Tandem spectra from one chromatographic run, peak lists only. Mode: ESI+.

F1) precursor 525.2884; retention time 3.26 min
MZ           I(rel)
130.0860     13
159.1200     13
161.0608     13
166.0787     11
169.1345     12
171.1146     12
172.1199     12
173.1333     15
182.0803     12
211.1122     14
211.1411     14
213.1241     14
253.1537     12
269.1137     12
283.0691     12
309.1477     15
313.2014     15
331.2346     13
385.0904     12
420.1728     13
482.2093     12
525.2874     100

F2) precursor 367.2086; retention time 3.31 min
MZ           I(rel)
115.0585     15
120.0796     18
133.0962     16
143.0836     15
145.1073     12
146.0586     13
157.1269     11
169.0767     11
170.9819     12
194.0402     11
194.1108     14
199.1466     13
201.1224     11
206.1579     21
209.0848     14
217.1088     11
227.1010     11
237.0703     11
239.0641     12
251.0763     11
285.1845     14
367.2068     100

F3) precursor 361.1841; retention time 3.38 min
MZ           I(rel)
107.0501     5
112.1220     4
116.0711     7
120.0796     7
128.0787     4
130.0669     8
133.0294     4
166.0864     6
181.0973     5
196.0603     5
201.0541     4
212.0722     4
217.1103     4
223.1565     4
244.1487     5
252.0789     4
289.1621     100
290.1653     17
303.1724     5
338.0714     5
359.1687     8
361.1828     28

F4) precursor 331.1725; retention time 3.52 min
MZ           I(rel)
91.0516      3
95.0874      3
105.0683     4
106.0431     3
107.0836     3
114.1285     3
120.0784     4
121.0651     4
139.0860     4
146.0655     3
161.0574     5
182.0792     3
226.0462     3
243.0830     3
247.0760     4
257.0869     4
259.1508     100
260.1556     15
262.0343     3
317.2036     4
329.2182     4
331.1710     59

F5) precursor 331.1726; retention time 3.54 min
MZ           I(rel)
107.0478     10
110.0680     7
116.0693     5
120.0915     5
130.0632     7
131.0855     7
135.1150     5
144.0789     5
175.0374     6
175.1119     6
181.0587     5
201.1109     5
209.1381     5
219.0800     5
224.0961     5
227.0569     6
245.0677     6
247.0750     6
259.1512     100
260.1548     17
269.1943     6
331.1712     92

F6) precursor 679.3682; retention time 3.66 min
MZ           I(rel)
107.0487     30
115.0884     21
120.0778     20
137.0590     27
182.0846     17
191.0694     18
220.1341     33
221.1362     17
237.1592     28
263.1377     30
277.1371     18
297.1173     16
324.2188     21
326.1313     16
335.1442     17
364.2117     20
398.1954     19
405.1811     17
426.1913     28
443.2233     50
471.2379     16
679.3671     100

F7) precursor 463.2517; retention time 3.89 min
MZ           I(rel)
104.0540     7
110.0698     10
116.0672     5
125.1000     5
131.0851     5
145.0258     4
146.0781     5
153.0969     6
177.0541     5
192.1001     5
219.1116     6
263.0868     6
303.1946     8
333.1835     4
373.1454     4
391.2303     97
392.2314     25
393.2262     5
429.2140     4
460.2813     6
461.2964     28
463.2519     100

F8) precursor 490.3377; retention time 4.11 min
MZ           I(rel)
85.0290      19
116.0699     22
119.0856     18
120.0809     26
135.1148     15
144.1008     15
145.1006     14
159.1196     16
161.1345     11
165.1014     12
177.1281     14
187.1466     14
229.1963     13
275.2033     21
285.1000     18
293.2091     23
294.2160     14
295.1247     12
349.1491     24
473.2466     13
488.3031     14
490.3362     100

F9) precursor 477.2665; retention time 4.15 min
MZ           I(rel)
85.0294      8
121.0994     5
133.1008     4
180.1019     6
187.1460     4
228.0461     9
229.0746     9
247.0852     9
263.1368     4
272.0381     6
333.1723     7
351.1828     18
352.1867     5
369.1934     6
405.2467     87
406.2498     19
407.2487     10
434.1558     4
451.1711     4
459.2682     4
475.2745     4
477.2670     100

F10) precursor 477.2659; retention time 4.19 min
MZ           I(rel)
120.0818     4
149.0634     4
161.1316     4
180.1034     8
187.1452     8
241.1029     7
249.1095     7
250.1081     4
315.1422     4
319.1903     4
333.1744     4
351.1839     9
352.1875     4
369.0646     6
369.1906     7
371.2020     4
399.1169     6
405.2441     80
406.2492     14
419.2591     5
475.2812     7
477.2663     100

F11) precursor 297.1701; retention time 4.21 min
MZ           I(rel)
105.0800     29
107.0482     84
110.0588     67
111.0624     29
124.0757     97
136.0772     48
164.0715     44
166.0874     34
170.0484     26
192.0984     25
197.1070     26
205.0835     28
206.1192     40
211.1238     69
213.1368     29
224.1326     36
225.1353     54
226.1467     36
269.1290     34
270.1379     34
285.1599     100
286.1607     25

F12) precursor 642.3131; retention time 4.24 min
MZ           I(rel)
167.0717     4
177.0524     8
180.1003     4
187.1434     3
217.1366     4
220.0965     3
295.0839     3
327.1710     5
327.1986     4
331.1784     4
372.1826     4
381.1993     4
415.2060     4
431.1423     4
471.2107     3
487.2424     4
490.2045     4
528.2299     4
543.1740     3
547.3863     6
623.2449     4
642.3134     100

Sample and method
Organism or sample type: Mus musculus
Acquired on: maXis
Material: feces
Treatment: 6SL in drinking water
Treatment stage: Post-treatment
Time: day after treatment: d11
Method: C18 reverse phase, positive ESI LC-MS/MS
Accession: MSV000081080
